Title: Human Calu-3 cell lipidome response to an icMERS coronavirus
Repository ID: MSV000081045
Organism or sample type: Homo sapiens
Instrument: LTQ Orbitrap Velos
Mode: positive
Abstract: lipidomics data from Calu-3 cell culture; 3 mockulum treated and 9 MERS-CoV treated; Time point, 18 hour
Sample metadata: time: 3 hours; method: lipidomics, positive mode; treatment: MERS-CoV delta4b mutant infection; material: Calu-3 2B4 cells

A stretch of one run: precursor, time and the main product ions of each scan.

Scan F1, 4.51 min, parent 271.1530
(113.0163,19),(121.0713,7)
(131.0343,10),(137.1327,12)
(138.1553,7),(138.9802,78)
(147.0936,9),(155.0750,10)
(157.1844,10),(167.0418,6)
(170.0293,14),(171.1709,30)
(180.0632,6),(181.0951,9)
(183.0461,24),(187.0950,10)
(197.0335,100),(199.1570,30)
(211.1356,14),(215.1391,10)
(225.1289,15),(227.1100,14)
(229.9251,6),(235.0432,7)
(239.1084,49),(243.1442,6)
(253.2108,92),(254.2596,8)

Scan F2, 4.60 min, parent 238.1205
(98.0962,2),(156.0795,100)
(157.1451,3),(180.0280,37)
(220.1096,16),(221.1177,35)

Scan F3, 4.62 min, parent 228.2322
(81.0029,3),(95.8782,5)
(97.1145,8),(97.9739,3)
(99.0719,6),(109.1071,3)
(111.1004,4),(112.1135,4)
(114.0973,8),(125.0162,3)
(141.0337,7),(155.0093,6)
(156.1928,5),(166.1701,6)
(168.1342,15),(169.1545,19)
(170.1023,24),(182.1217,4)
(183.1892,21),(186.1384,12)
(192.1734,19),(193.1980,31)
(196.1599,18),(197.0999,3)
(210.0776,100),(211.1352,92)
(213.1941,33),(226.2014,3)

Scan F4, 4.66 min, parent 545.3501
(217.1683,21),(279.0925,22)
(297.2189,45),(352.3970,31)
(356.3489,26),(379.1691,61)
(388.0268,22),(399.4089,51)
(413.4107,38),(424.9511,21)
(426.1810,39),(438.2108,46)
(447.2809,37),(451.9871,29)
(459.0874,21),(460.2175,22)
(461.3312,27),(463.1231,27)
(465.1649,30),(471.3840,53)
(483.3467,38),(487.1218,73)
(499.2895,30),(504.0487,41)
(509.3463,22),(519.9194,32)
(528.2756,100),(536.4539,54)

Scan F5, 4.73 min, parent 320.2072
(109.0642,24),(128.9539,100)
(223.1727,25),(231.8332,25)
(237.9032,22),(262.7714,26)
(264.0490,87)

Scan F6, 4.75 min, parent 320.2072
(99.1219,15),(116.8975,6)
(123.0161,24),(124.9827,6)
(126.9771,27),(157.1170,25)
(185.1077,20),(191.0332,6)
(195.2319,10),(201.8172,9)
(221.1039,7),(225.0470,11)
(227.1281,13),(233.2055,7)
(235.0540,6),(243.1980,13)
(245.0927,17),(246.2326,8)
(257.1628,21),(263.1002,12)
(264.1030,25),(267.2227,13)
(285.0710,56),(288.1796,7)
(293.0847,9),(302.2100,48)
(303.1852,100),(304.2352,22)

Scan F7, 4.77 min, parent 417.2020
(123.0102,22),(151.1389,62)
(152.9759,22),(181.1228,39)
(190.2242,29),(218.2227,30)
(255.1279,54),(265.0987,25)
(275.1977,24),(282.0510,21)
(286.9882,36),(297.1971,51)
(303.2986,36),(307.0726,26)
(329.2669,99),(332.0027,50)
(333.0040,46),(334.9682,28)
(341.3400,61),(343.2090,59)
(354.2446,96),(355.2282,28)
(369.1940,24),(372.4083,39)
(373.1431,33),(374.1440,45)
(385.2967,50),(399.4407,100)

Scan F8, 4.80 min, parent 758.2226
(105.1317,5),(113.8688,6)
(133.1782,7),(134.9364,5)
(143.9146,6),(147.0654,19)
(149.0450,60),(167.0557,8)
(207.0335,12),(221.0841,49)
(225.0431,25),(230.8184,6)
(239.0955,11),(266.9966,8)
(270.9298,6),(281.0513,100)
(299.0621,71),(326.9645,10)
(341.0173,75),(343.8237,5)
(344.9763,17),(355.0705,42)
(359.0280,52),(415.0374,53)
(429.0893,12),(470.2250,5)
(589.2219,6),(692.4870,6)

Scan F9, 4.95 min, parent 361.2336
(126.9490,15),(134.8519,9)
(137.0181,10),(147.0822,19)
(161.1736,19),(168.9344,8)
(174.0268,27),(206.0915,9)
(209.1706,21),(220.1848,15)
(249.2807,15),(250.0859,27)
(251.1489,47),(256.1712,20)
(263.9097,8),(275.8982,11)
(279.2173,10),(280.1902,14)
(281.1512,15),(298.2099,22)
(303.2477,10),(304.2768,15)
(316.2048,15),(317.1977,14)
(329.2477,11),(343.2679,100)
(343.9944,56),(345.0406,18)

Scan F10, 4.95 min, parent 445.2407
(137.0577,10),(181.0835,26)
(190.0194,5),(195.0992,33)
(197.1133,8),(218.8099,6)
(227.2862,6),(239.1257,18)
(253.1411,35),(311.1812,13)
(313.1620,14),(313.1993,24)
(321.1053,5),(324.9947,5)
(338.8025,5),(341.0187,29)
(350.3857,6),(359.0293,15)
(371.2036,25),(385.2571,21)
(445.2412,100)

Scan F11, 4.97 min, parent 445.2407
(136.9604,4),(181.0596,7)
(183.1305,3),(195.0132,26)
(197.0337,5),(223.0575,3)
(239.0843,7),(253.1470,25)
(255.1369,6),(299.1799,5)
(309.0640,3),(311.1651,13)
(313.1637,33),(325.1913,4)
(341.1232,10),(353.2395,3)
(367.3091,3),(371.2524,29)
(382.3852,3),(383.2583,3)
(385.2906,24),(387.0944,4)
(400.3296,4),(409.6786,2)
(427.2438,12),(428.2896,7)
(429.1361,100),(436.8073,7)

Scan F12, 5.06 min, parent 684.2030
(112.9382,6),(142.8885,5)
(147.0651,12),(149.0451,29)
(159.0056,7),(221.0843,56)
(223.0632,9),(225.0424,39)
(239.0918,15),(251.2533,8)
(266.9973,7),(281.0526,21)
(285.0090,17),(295.1043,7)
(299.0630,12),(341.0175,100)
(355.0701,90),(359.0286,93)
(372.1337,7),(373.9135,6)
(400.9840,14),(429.0878,44)
(474.9997,8),(547.4052,7)
(572.6359,7),(631.7348,7)

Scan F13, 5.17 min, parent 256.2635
(126.1202,2),(141.1334,2)
(143.1569,2),(170.1651,2)
(174.2018,2),(183.1210,2)
(195.2172,2),(196.1505,2)
(197.1733,4),(214.0512,4)
(215.0620,5),(221.1881,4)
(229.0668,2),(238.2259,22)
(239.1622,72),(240.2215,6)
(256.2649,100)

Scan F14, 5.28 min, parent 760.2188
(184.0804,6),(221.1380,11)
(280.9945,44),(282.0073,19)
(283.0482,41),(299.0683,8)
(300.0522,11),(301.0247,10)
(340.9822,7),(341.9622,8)
(356.0871,9),(357.0388,7)
(416.1578,5),(417.1810,14)
(429.1714,24),(430.1501,9)
(431.1010,51),(503.2107,28)
(504.1718,30),(505.1260,100)
(521.2256,9),(575.6917,10)
(606.7191,14),(716.3534,5)
(729.1104,6),(742.4716,8)
(743.3747,30),(748.4913,10)

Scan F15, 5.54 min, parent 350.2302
(99.0965,6),(115.0440,7)
(133.9916,5),(157.0815,5)
(178.0866,5),(193.0957,6)
(194.0638,12),(200.0893,6)
(206.0889,8),(220.0592,11)
(221.0188,11),(224.0515,37)
(225.9981,5),(250.0626,12)
(251.1985,7),(253.3092,7)
(265.0256,7),(269.1641,6)
(287.1474,14),(291.1667,12)
(292.2314,40),(293.1350,15)
(304.0957,6),(306.9983,6)
(315.2274,13),(318.2818,12)
(332.2918,100),(333.2661,61)

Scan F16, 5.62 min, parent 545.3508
(174.0731,12),(197.1539,17)
(286.3199,13),(290.2925,17)
(329.0983,16),(335.3603,14)
(353.1649,19),(371.0380,19)
(383.2382,15),(395.4642,12)
(407.9642,28),(410.4407,14)
(425.3896,33),(431.1127,25)
(453.4401,17),(469.4782,21)
(471.2663,17),(483.9958,21)
(485.0827,66),(487.7118,20)
(499.4518,13),(501.1838,14)
(501.9763,14),(517.8267,16)
(527.4046,100),(528.3467,46)
(534.2625,26),(535.8213,13)

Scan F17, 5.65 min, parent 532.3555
(319.1077,4),(375.1722,100)
(431.2345,81),(487.2974,33)
(532.3558,6)

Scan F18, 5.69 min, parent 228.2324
(130.0801,3),(151.0599,3)
(175.1199,18),(193.1078,45)
(210.1271,17),(211.1225,100)
(211.8499,2)

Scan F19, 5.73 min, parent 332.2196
(96.9418,3),(123.0559,4)
(150.0318,4),(150.9814,8)
(169.0805,29),(186.0013,4)
(194.1579,4),(204.0555,3)
(234.2382,3),(248.1787,6)
(253.1849,3),(254.0468,7)
(255.0749,7),(256.0776,3)
(258.1857,6),(268.0877,3)
(269.1782,16),(272.3305,4)
(273.1864,3),(274.2516,4)
(287.2408,19),(288.0187,5)
(290.2195,4),(296.1623,8)
(297.1494,12),(314.1607,52)
(315.2004,100),(316.0727,4)

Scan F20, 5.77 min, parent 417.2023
(176.0300,8),(211.1626,12)
(234.2041,7),(239.2899,10)
(252.1620,9),(255.1524,7)
(264.3308,8),(272.1523,7)
(279.1758,7),(280.2351,8)
(297.2165,7),(298.2495,8)
(315.3394,7),(317.2856,8)
(327.1404,11),(332.2349,22)
(357.0709,10),(359.2647,31)
(369.1074,7),(370.2513,7)
(371.4001,11),(372.3384,26)
(373.3002,21),(382.2423,45)
(383.3624,7),(399.4568,100)
(400.3364,32),(409.1236,49)

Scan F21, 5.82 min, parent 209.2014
(87.0729,4),(95.0364,3)
(109.1060,2),(113.0829,5)
(123.0584,54),(124.0501,3)
(125.1034,4),(134.9828,10)
(147.1632,2),(148.9828,47)
(151.1339,9),(153.0322,3)
(163.0710,7),(165.1598,7)
(167.1166,5),(173.0656,6)
(181.1284,5),(191.0323,100)
(191.9422,5),(193.1994,2)

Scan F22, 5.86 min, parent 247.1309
(95.0518,7),(107.0240,4)
(109.0891,6),(113.0717,6)
(121.1252,8),(123.0123,4)
(124.0827,20),(125.0340,21)
(135.0774,27),(147.0451,4)
(149.0867,25),(151.1141,12)
(163.0939,22),(165.2065,10)
(173.1025,11),(175.0498,8)
(177.1030,15),(187.1520,15)
(189.1075,17),(191.1183,19)
(201.0789,28),(203.0212,5)
(205.1262,8),(209.1562,10)
(217.1042,6),(219.1534,54)
(229.0900,100),(230.0620,24)

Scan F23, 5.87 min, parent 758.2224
(94.1080,6),(147.0658,16)
(149.0450,55),(165.1820,5)
(207.0347,6),(221.0844,35)
(225.0431,27),(239.0944,16)
(280.2504,5),(281.0516,100)
(285.0098,8),(299.0620,73)
(326.9634,9),(330.6629,5)
(341.0180,80),(344.9804,10)
(355.0702,47),(359.0291,55)
(405.9760,5),(407.3757,6)
(415.0372,53),(429.0883,19)
(568.6479,6),(610.9728,5)
(738.4035,5)

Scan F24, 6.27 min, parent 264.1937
(104.9566,2),(123.9833,5)
(135.0216,3),(147.1080,2)
(148.9866,6),(150.0649,4)
(153.0647,2),(161.0728,3)
(164.1237,2),(169.0789,5)
(173.1973,2),(177.1457,6)
(183.1088,3),(187.9884,4)
(190.1433,3),(191.1544,2)
(202.1270,3),(206.1595,8)
(207.1577,5),(218.1555,10)
(219.0805,10),(222.2293,5)
(229.2158,8),(232.1926,20)
(236.2170,12),(246.1723,36)
(247.2251,100),(248.2628,3)

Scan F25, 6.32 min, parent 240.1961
(121.0723,2),(181.1370,2)
(187.1677,4),(205.1289,13)
(222.1754,11),(223.1335,100)

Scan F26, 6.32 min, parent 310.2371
(109.1012,2),(111.0820,1)
(126.1387,1),(128.9531,4)
(135.1169,2),(139.1123,2)
(202.9191,1),(221.7603,1)
(229.1936,3),(235.0565,1)
(247.2059,6),(254.1467,1)
(257.1904,4),(265.2123,2)
(275.2003,31),(275.2699,2)
(292.1920,1),(292.2273,5)
(293.2114,28),(310.2353,100)

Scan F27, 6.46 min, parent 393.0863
(292.1683,14),(293.1871,58)
(335.3122,3),(337.0159,100)
(338.1091,5),(348.2399,16)
(375.2757,7),(376.2244,2)

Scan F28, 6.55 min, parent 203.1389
(73.9679,100),(112.1318,6)
(113.0067,11),(123.1039,3)
(138.0835,2),(140.0502,17)
(142.9706,3),(147.1385,9)
(150.0571,6),(155.0905,85)
(157.1329,10),(161.1272,11)
(170.0895,17),(175.2276,10)
(185.0828,31),(186.1097,5)
(195.2112,2),(197.9574,3)

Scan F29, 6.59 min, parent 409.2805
(164.9071,3),(289.1910,2)
(293.1566,3),(309.1946,3)
(319.2833,3),(322.9515,2)
(325.1788,4),(335.2550,3)
(349.1278,8),(351.1558,4)
(353.2078,2),(364.1850,10)
(365.1328,4),(366.0641,2)
(367.1327,2),(373.3754,6)
(391.3020,27),(392.2603,100)
(393.1646,4),(400.0515,3)
(401.0352,3)

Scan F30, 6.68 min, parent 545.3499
(163.1773,24),(311.2169,65)
(353.3224,71),(355.3581,34)
(366.1733,22),(376.3304,27)
(405.2488,44),(406.3540,19)
(416.4081,44),(424.2922,39)
(429.2648,33),(431.1785,17)
(441.4718,37),(445.2967,19)
(460.0350,51),(461.2563,17)
(471.4127,37),(485.0197,51)
(486.3321,32),(487.3844,97)
(501.0732,29),(501.9129,26)
(510.3915,33),(525.4186,19)
(527.3389,100),(528.2966,92)
(536.5106,61),(537.2350,45)

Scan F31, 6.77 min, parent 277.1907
(81.1116,3),(121.0994,3)
(135.1334,5),(137.0939,3)
(149.0473,5),(151.0508,3)
(159.1559,3),(161.1000,5)
(163.1149,7),(165.0612,24)
(177.1177,3),(179.1502,8)
(181.1555,4),(189.1340,4)
(193.2120,7),(203.1154,14)
(205.1206,4),(207.1506,4)
(217.1353,6),(221.1996,19)
(231.2068,10),(235.1803,7)
(241.2755,9),(242.2079,3)
(249.2424,6),(259.2544,51)
(260.2123,31),(277.1869,100)

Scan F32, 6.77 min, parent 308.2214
(99.0800,1),(123.0804,1)
(125.0959,2),(128.9536,2)
(137.0958,2),(151.1114,1)
(153.0916,2),(157.1021,1)
(163.1115,2),(165.0908,1)
(170.1186,1),(175.1119,3)
(179.1063,4),(193.1220,7)
(207.1385,3),(245.1900,6)
(255.1748,3),(263.2012,5)
(273.1845,13),(290.2106,4)
(291.1954,60),(308.2201,100)

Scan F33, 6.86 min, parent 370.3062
(128.9537,13),(140.9951,8)
(174.1838,8),(177.7938,9)
(195.0359,83),(196.2425,9)
(199.8140,10),(201.9384,8)
(226.0223,8),(255.9004,8)
(264.0919,8),(266.7891,9)
(268.9475,9),(285.1103,11)
(306.2315,8),(334.2353,100)
(340.0046,17)

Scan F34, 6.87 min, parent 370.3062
(137.1543,7),(181.1103,15)
(183.0931,7),(196.1912,7)
(214.1577,7),(239.1579,8)
(267.2120,8),(270.1161,7)
(274.1625,9),(285.1397,22)
(286.2827,9),(288.9696,9)
(294.2237,21),(297.2378,23)
(307.0257,12),(310.2341,17)
(311.2599,12),(312.3207,13)
(324.2450,13),(325.1513,12)
(326.2154,83),(328.1535,12)
(329.0721,12),(334.2323,100)
(335.2158,16),(352.2374,62)
(353.2136,40),(355.2470,19)

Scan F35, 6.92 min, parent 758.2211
(96.0766,6),(112.8505,5)
(147.0658,19),(149.0450,67)
(167.0560,8),(200.9937,6)
(207.0333,12),(221.0846,48)
(225.0424,20),(232.9529,5)
(238.7726,5),(239.0944,17)
(261.0130,6),(266.9990,9)
(281.0511,100),(299.0625,70)
(326.9678,8),(341.0182,73)
(344.9768,17),(355.0694,36)
(359.0288,56),(372.0074,6)
(400.9831,7),(415.0376,56)
(429.0874,9),(456.7812,6)
(531.8545,6),(720.7358,6)

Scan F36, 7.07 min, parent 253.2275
(100.1081,5),(111.0826,4)
(123.0821,3),(127.0911,3)
(133.0637,3),(138.8562,3)
(140.9661,5),(147.0949,3)
(149.1032,3),(165.1307,3)
(169.0148,3),(171.1240,2)
(175.1727,6),(177.0739,4)
(179.1296,3),(189.2221,5)
(193.0471,9),(195.0901,6)
(197.1255,7),(199.0418,3)
(207.1111,11),(211.1582,5)
(217.1826,23),(218.1825,4)
(225.2343,14),(235.1542,100)
(236.1779,16),(237.2052,5)

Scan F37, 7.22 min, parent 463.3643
(214.9768,4),(286.0826,4)
(376.2601,100)

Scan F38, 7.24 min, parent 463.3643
(352.2276,2),(376.2761,100)
(405.4716,3),(445.3784,10)
(446.2793,13)

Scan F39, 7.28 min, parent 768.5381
(305.2534,17),(347.1888,16)
(375.3362,27),(404.1213,17)
(465.3958,90),(485.3034,53)
(487.2537,15),(542.2557,18)
(543.6673,26),(570.3568,16)
(625.9689,34),(626.6913,15)
(643.4318,18),(667.7825,15)
(670.5554,100),(673.0186,15)
(681.3611,16),(683.4677,16)
(684.6129,34),(692.8513,29)
(710.3886,22),(718.8486,15)
(723.5343,23),(727.7734,43)
(732.7339,30),(743.7900,44)
(750.4449,39),(751.5494,49)

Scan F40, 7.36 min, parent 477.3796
(102.0427,100),(164.8501,2)
(376.2908,51),(377.2708,16)
(378.3731,27),(379.3052,2)
(389.1318,2),(417.3542,3)
(418.3932,3),(419.2859,5)
(420.2024,2),(432.4215,4)
(433.3521,3),(434.2798,3)
(450.4243,2),(459.3541,18)
(460.4497,15),(469.1644,4)

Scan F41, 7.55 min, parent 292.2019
(151.0706,2),(156.1711,2)
(159.1250,3),(163.1991,6)
(166.1063,3),(170.1022,6)
(173.0409,4),(177.0723,2)
(178.1801,2),(180.1897,4)
(184.1097,2),(194.2310,2)
(208.1799,3),(209.1193,62)
(210.1173,19),(215.2114,4)
(219.2141,3),(239.2722,8)
(257.2196,22),(274.2092,41)
(275.2158,100),(276.0231,4)

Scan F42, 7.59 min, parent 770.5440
(284.9274,39),(394.3295,79)
(395.1960,67),(422.4283,34)
(448.1104,27),(465.0671,66)
(466.5131,51),(485.2617,100)
(486.1982,48),(501.2542,33)
(509.3563,37),(542.2249,41)
(564.8719,40),(585.6149,47)
(608.2889,49),(628.6828,30)
(647.8491,54),(672.6295,72)
(676.7075,36),(686.1796,36)
(694.3692,46),(700.9017,49)
(712.1045,64),(713.2643,52)
(735.6779,62),(739.8453,34)
(752.5789,73),(753.2103,45)

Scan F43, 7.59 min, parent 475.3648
(100.1119,49),(376.2597,100)
(475.3634,17)

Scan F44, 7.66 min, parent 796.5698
(361.4401,49),(399.2426,34)
(436.4608,43),(469.4825,27)
(507.3532,28),(508.9802,22)
(551.7034,54),(555.4569,31)
(611.6401,100),(621.5425,23)
(645.8771,26),(692.5420,26)
(693.4916,25),(698.6936,30)
(699.6724,44),(709.5320,25)
(710.8211,27),(711.6149,22)
(712.7161,27),(733.0479,48)
(751.1436,34),(752.3405,34)
(758.1250,46),(760.2459,25)
(765.7215,43),(778.4988,51)
(779.4061,90),(780.2110,18)

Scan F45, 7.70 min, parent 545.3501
(169.0912,17),(170.1410,83)
(194.1089,26),(195.0207,20)
(226.9666,17),(248.1695,17)
(255.1106,17),(290.2666,24)
(307.0644,24),(336.3552,25)
(350.2818,28),(357.2554,21)
(376.4187,100),(377.3057,31)
(399.1022,17),(459.7144,17)
(470.3549,16),(483.0141,28)
(485.4612,36),(488.4034,19)
(499.4942,36),(500.5246,19)
(501.2599,49),(509.1445,50)
(509.9527,40),(527.2068,83)
(528.2844,81),(536.1708,16)

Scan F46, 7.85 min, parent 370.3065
(95.0021,6),(195.0365,26)
(334.2353,100)

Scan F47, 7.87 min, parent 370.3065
(128.8902,3),(195.0264,5)
(251.1053,2),(255.1747,4)
(265.1242,4),(269.1694,3)
(282.0680,3),(285.0558,3)
(286.0609,4),(287.0997,6)
(297.2539,3),(298.1661,3)
(307.3076,3),(310.2805,2)
(311.2950,3),(312.2679,7)
(325.3318,4),(327.3289,5)
(328.1100,4),(329.1566,6)
(332.3302,5),(334.2304,100)
(335.2063,16),(350.1747,2)
(352.3965,17),(353.2308,20)
(355.0614,10)

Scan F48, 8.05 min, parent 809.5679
(207.9429,40),(434.2235,22)
(531.4637,19),(546.2996,28)
(555.2090,28),(566.9991,17)
(574.7890,23),(584.5897,31)
(603.7532,43),(621.5925,22)
(623.8392,18),(625.6464,100)
(633.3982,18),(643.9161,27)
(674.4891,21),(689.5351,42)
(698.2223,19),(712.8605,23)
(722.5958,35),(723.6330,96)
(735.7460,36),(749.5284,24)
(778.4531,17),(787.2842,18)
(788.1778,31),(789.5928,38)
(791.4299,60),(792.4013,34)

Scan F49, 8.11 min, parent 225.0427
(71.0793,3),(83.0598,2)
(95.0377,2),(100.0384,27)
(105.0666,5),(111.0973,3)
(123.1216,6),(135.1030,2)
(137.0153,7),(149.1529,6)
(151.1861,5),(153.0638,2)
(155.0752,11),(161.1244,4)
(162.8754,5),(165.1326,7)
(167.0231,16),(169.1239,6)
(171.0294,3),(179.1755,10)
(181.0545,2),(182.1775,3)
(190.2279,9),(197.2224,5)
(207.2200,100),(208.1818,31)
(209.0648,69),(211.0761,7)

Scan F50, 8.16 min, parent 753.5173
(193.0207,4),(212.1590,4)
(241.8160,4),(305.8535,4)
(376.2596,62),(377.2622,100)
(378.2652,62),(406.7882,5)
(431.8255,4),(504.5613,4)
(508.1011,4),(545.7834,4)
(559.9724,4),(577.9970,4)
(636.6163,5),(650.4255,5)
(679.1783,4),(725.4674,4)
(726.1181,4)

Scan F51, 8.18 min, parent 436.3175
(98.9842,8),(128.9538,11)
(161.0192,7),(265.7836,9)
(298.3562,8),(377.2628,100)
(378.2662,22),(436.3213,13)
